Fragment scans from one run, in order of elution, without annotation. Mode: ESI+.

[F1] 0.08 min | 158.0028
146.9612[4] / 135.9453[3] / 128.9506[7] / 125.0024[100] / 112.1119[7] / 106.9919[43] / 97.0075[44] / 78.9971[8] / 55.9348[6]

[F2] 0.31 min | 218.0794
218.0809[24] / 208.9261[10] / 205.0119[16] / 203.0157[14] / 200.9466[14] / 200.1280[100] / 191.9413[24] / 180.9312[20] / 88.9525[10] / 84.9597[47]

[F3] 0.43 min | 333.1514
333.1514[100] / 329.8910[3] / 320.8895[3] / 319.3831[3] / 310.3775[6] / 302.8955[3] / 294.9297[2] / 227.2009[21] / 149.0597[8] / 135.0027[20]

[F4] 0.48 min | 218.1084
218.1081[61] / 200.9465[17] / 200.9257[9] / 200.1645[9] / 200.1279[100] / 191.9411[25] / 190.0856[7] / 182.9358[10] / 180.9311[8] / 84.9597[26]

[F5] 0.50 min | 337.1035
337.1037[57] / 318.9055[28] / 314.9264[42] / 314.8810[15] / 308.9076[87] / 296.9154[22] / 295.9175[21] / 291.8964[20] / 290.8959[100] / 286.9320[22]

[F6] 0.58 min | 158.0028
146.9612[3] / 128.9506[5] / 125.0025[100] / 106.9919[45] / 97.0076[45] / 78.9971[9] / 55.9348[5]

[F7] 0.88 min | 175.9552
163.9627[16] / 158.0028[21] / 149.0122[9] / 146.9611[5] / 128.9506[6] / 125.0025[100] / 106.9919[41] / 97.0076[23] / 84.9597[22] / 56.9652[9]

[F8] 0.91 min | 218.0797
218.0807[27] / 200.9466[17] / 200.9256[8] / 200.1640[8] / 200.1279[100] / 194.9436[21] / 191.9412[24] / 190.0859[7] / 182.9362[8] / 84.9598[31]

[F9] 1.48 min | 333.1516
333.1517[100] / 321.8818[4] / 320.8864[10] / 319.3835[4] / 317.3726[3] / 250.9375[3] / 227.2004[28] / 149.0600[8] / 135.0029[31] / 84.9598[5]

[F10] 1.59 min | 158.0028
128.9505[4] / 125.0024[100] / 106.9918[44] / 97.0075[43] / 78.9971[8] / 55.9348[4]

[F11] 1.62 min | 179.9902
175.9843[3] / 174.9848[100] / 162.0913[6] / 156.9742[8] / 152.0705[10] / 134.0599[5] / 108.0443[12] / 84.9597[8]

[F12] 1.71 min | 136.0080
133.9791[19] / 128.0191[11] / 124.9739[6] / 120.9808[10] / 102.9702[24] / 100.0242[3] / 97.0077[6] / 84.9597[100] / 56.9652[17]

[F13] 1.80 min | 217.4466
200.9462[22] / 200.1638[8] / 200.1280[100] / 199.9967[4] / 194.9434[24] / 191.9412[34] / 190.0863[8] / 182.9358[16] / 102.9703[9] / 84.9597[41]

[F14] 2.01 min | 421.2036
421.2036[100] / 380.9074[30] / 291.1459[4] / 229.0746[5] / 227.2007[56] / 128.9062[4] / 124.1513[4] / 113.0298[4] / 90.9767[4] / 71.0854[4]

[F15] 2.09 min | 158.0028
125.0024[100] / 106.9919[46] / 97.0076[44] / 78.9971[9]

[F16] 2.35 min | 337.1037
337.1042[59] / 318.9037[19] / 314.9265[67] / 314.8824[30] / 309.9062[16] / 308.9075[87] / 296.9171[28] / 295.9174[22] / 290.8961[100] / 286.9319[35]

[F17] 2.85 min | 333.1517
333.1521[100] / 302.8958[7] / 264.9596[3] / 236.9658[4] / 227.1999[23] / 149.0600[10] / 135.0028[39] / 84.9596[8] / 71.9953[2]

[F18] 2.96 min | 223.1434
223.1468[6] / 201.0092[8] / 199.9964[85] / 195.1492[7] / 194.9910[16] / 181.1334[8] / 176.9807[100] / 174.9838[7] / 155.9748[8] / 113.9637[7]

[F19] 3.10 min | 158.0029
125.0025[100] / 106.9919[45] / 97.0076[44] / 78.9972[9]

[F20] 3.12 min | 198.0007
198.0009[33] / 179.9902[4] / 176.0132[3] / 175.9556[4] / 174.9850[100] / 158.0030[6] / 156.9744[8] / 125.0025[12] / 106.9919[6] / 84.9598[5]

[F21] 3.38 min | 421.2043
421.2009[100] / 380.9050[28] / 232.9298[7] / 227.2006[76] / 182.9276[6] / 112.1151[5] / 110.8910[5]

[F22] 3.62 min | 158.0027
125.0024[100] / 106.9918[43] / 97.0075[44] / 78.9971[8]

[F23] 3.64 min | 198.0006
198.0008[39] / 179.9902[4] / 176.0131[5] / 175.9556[4] / 174.9849[100] / 158.0028[10] / 156.9743[8] / 125.0025[21] / 106.9918[9] / 84.9597[6]

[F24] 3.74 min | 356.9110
328.8889[5] / 318.8823[5] / 296.8777[3] / 288.9214[18] / 220.9349[56] / 133.0864[4] / 90.9766[100] / 89.0597[5]

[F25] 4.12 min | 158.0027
125.0024[100] / 106.9918[43] / 97.0075[44] / 78.9971[8]

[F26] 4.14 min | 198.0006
198.0007[39] / 176.0128[8] / 175.9555[5] / 174.9848[100] / 158.0028[16] / 156.9741[8] / 125.0025[36] / 106.9919[15] / 97.0076[5] / 84.9597[8]

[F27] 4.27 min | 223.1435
223.1435[8] / 199.9965[98] / 195.1486[6] / 194.9909[18] / 176.9806[100] / 174.9836[6] / 159.9691[9] / 155.9748[9] / 141.9585[7] / 113.9636[12]

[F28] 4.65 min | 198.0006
198.0008[36] / 176.0130[13] / 174.9848[100] / 170.1176[6] / 158.0028[22] / 156.9743[7] / 125.0024[45] / 106.9919[21] / 97.0076[9] / 84.9597[12]

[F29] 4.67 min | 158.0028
125.0025[100] / 112.1120[4] / 106.9919[42] / 102.0913[8] / 97.0076[43] / 84.9598[3] / 78.9972[7]

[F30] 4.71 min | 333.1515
333.1516[100] / 318.1347[3] / 236.9658[6] / 232.9286[3] / 227.2005[34] / 150.0631[5] / 149.0597[12] / 136.0074[3] / 135.0028[55] / 84.9596[3]

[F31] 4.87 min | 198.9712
176.9806[10] / 176.0131[26] / 175.9554[10] / 174.9849[32] / 158.0029[46] / 125.0025[100] / 106.9919[45] / 97.0076[17] / 84.9597[17] / 74.0967[7]

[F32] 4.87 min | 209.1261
209.1261[11] / 186.9649[9] / 185.9695[5] / 184.9692[13] / 145.0006[4] / 143.9968[34] / 125.9862[13] / 120.9807[8] / 102.9702[21] / 84.9598[100]

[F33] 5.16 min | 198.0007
198.0009[33] / 176.0133[20] / 175.9558[13] / 174.9849[100] / 170.1175[15] / 158.0028[34] / 125.0025[81] / 106.9919[35] / 97.0076[11] / 84.9598[19]

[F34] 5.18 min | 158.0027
125.0025[100] / 112.1120[6] / 112.0756[4] / 106.9919[41] / 102.0913[4] / 97.0076[44] / 90.9766[4] / 84.9597[4] / 78.9972[8]

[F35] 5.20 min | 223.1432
200.9725[10] / 199.9964[86] / 194.9911[18] / 177.9568[8] / 176.9806[100] / 159.9690[16] / 155.9746[14] / 141.9585[17] / 131.9743[8] / 113.9636[20]

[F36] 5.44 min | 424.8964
398.4244[5] / 360.8524[22] / 332.8940[17] / 332.2044[5] / 314.8828[30] / 288.9209[27] / 220.9346[68] / 206.0942[4] / 101.1221[5] / 90.9765[100]

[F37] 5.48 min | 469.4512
469.4514[100] / 443.3941[5] / 399.2130[4] / 282.9043[7] / 171.1380[9] / 150.8433[4] / 135.0027[17]

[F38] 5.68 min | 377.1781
377.1784[100] / 334.7884[3] / 308.9067[39] / 290.8959[51] / 270.7683[3] / 227.2007[64] / 183.0928[4] / 154.8679[3] / 90.9769[4] / 89.0596[3]

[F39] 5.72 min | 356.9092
320.8582[6] / 288.9212[18] / 220.9347[70] / 90.9766[100]

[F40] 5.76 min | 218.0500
200.1280[85] / 195.0341[20] / 187.0281[11] / 186.0289[100] / 172.9523[10] / 93.0365[8] / 91.0574[17] / 84.9597[6] / 73.0471[8] / 56.9652[7]

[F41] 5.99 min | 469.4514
469.4508[100] / 428.7498[3] / 384.3575[3] / 276.2231[3] / 235.1817[3] / 211.0712[3] / 171.1378[11] / 158.8856[3] / 135.0025[3] / 86.0964[3]

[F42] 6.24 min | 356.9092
288.9213[20] / 220.9345[57] / 90.9766[100]

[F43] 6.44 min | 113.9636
100.0243[5] / 80.0345[20] / 72.9373[4] / 71.0293[100] / 70.0290[4] / 62.0241[3]

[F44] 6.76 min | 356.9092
320.8602[4] / 288.9213[20] / 220.9348[63] / 90.9767[100]

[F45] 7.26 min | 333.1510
333.1515[100] / 236.9674[6] / 227.2011[30] / 185.9942[3] / 159.9406[3] / 149.0602[12] / 135.0028[35] / 91.0546[3]

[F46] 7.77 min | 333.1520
333.1517[100] / 291.8647[5] / 264.8678[3] / 246.8577[4] / 227.2009[36] / 150.0639[3] / 149.0595[6] / 135.0027[13] / 129.9873[10] / 90.9766[4]

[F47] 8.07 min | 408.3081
362.8272[27] / 266.1725[11] / 250.1778[83] / 221.1749[18] / 178.1206[21] / 171.1374[8] / 164.1049[17] / 150.0892[17] / 94.0262[38] / 81.0186[100]

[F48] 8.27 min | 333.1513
333.1515[100] / 309.8753[9] / 291.8647[4] / 286.8613[9] / 227.2005[19] / 149.0598[4] / 129.9877[18] / 95.9756[3] / 90.9768[3] / 62.9822[3]

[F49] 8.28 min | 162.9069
162.9070[100] / 146.8478[44] / 121.0648[74] / 118.9131[44] / 116.0523[53] / 113.9636[85] / 105.0333[86] / 85.0283[44]

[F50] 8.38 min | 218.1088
218.1065[48] / 200.1282[100] / 190.0857[6] / 182.1180[4] / 115.0727[3] / 90.9767[4] / 82.9451[41] / 53.9379[3]

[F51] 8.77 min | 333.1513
333.1517[100] / 291.8653[5] / 278.1474[2] / 227.2005[11] / 197.9748[3] / 129.9873[27] / 62.9822[5]

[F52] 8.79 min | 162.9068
162.9070[95] / 146.8564[71] / 145.0757[85] / 106.9416[69] / 105.0333[100] / 83.9049[64]

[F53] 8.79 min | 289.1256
289.1254[100] / 184.8890[11] / 163.0057[4] / 107.9670[3] / 102.8923[2] / 90.9765[15] / 69.9439[3] / 61.8856[2] / 60.9784[2]

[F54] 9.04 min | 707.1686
707.1689[100] / 657.4992[5] / 407.9462[5] / 361.0258[5] / 358.0670[7] / 317.2430[6] / 301.0514[5] / 122.9222[5] / 91.0571[27] / 59.0496[7]

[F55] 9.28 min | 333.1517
333.1515[100] / 227.2006[5] / 197.9751[14] / 129.9875[75] / 90.9766[12] / 62.9821[21]

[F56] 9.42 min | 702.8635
561.6273[4] / 362.9236[8] / 226.9516[100] / 158.9643[64] / 142.1741[4] / 90.9767[48]

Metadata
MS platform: Q Exactive
Study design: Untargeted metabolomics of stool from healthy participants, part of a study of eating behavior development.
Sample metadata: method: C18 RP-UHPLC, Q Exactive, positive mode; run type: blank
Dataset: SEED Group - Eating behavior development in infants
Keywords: Metabolomics
MassIVE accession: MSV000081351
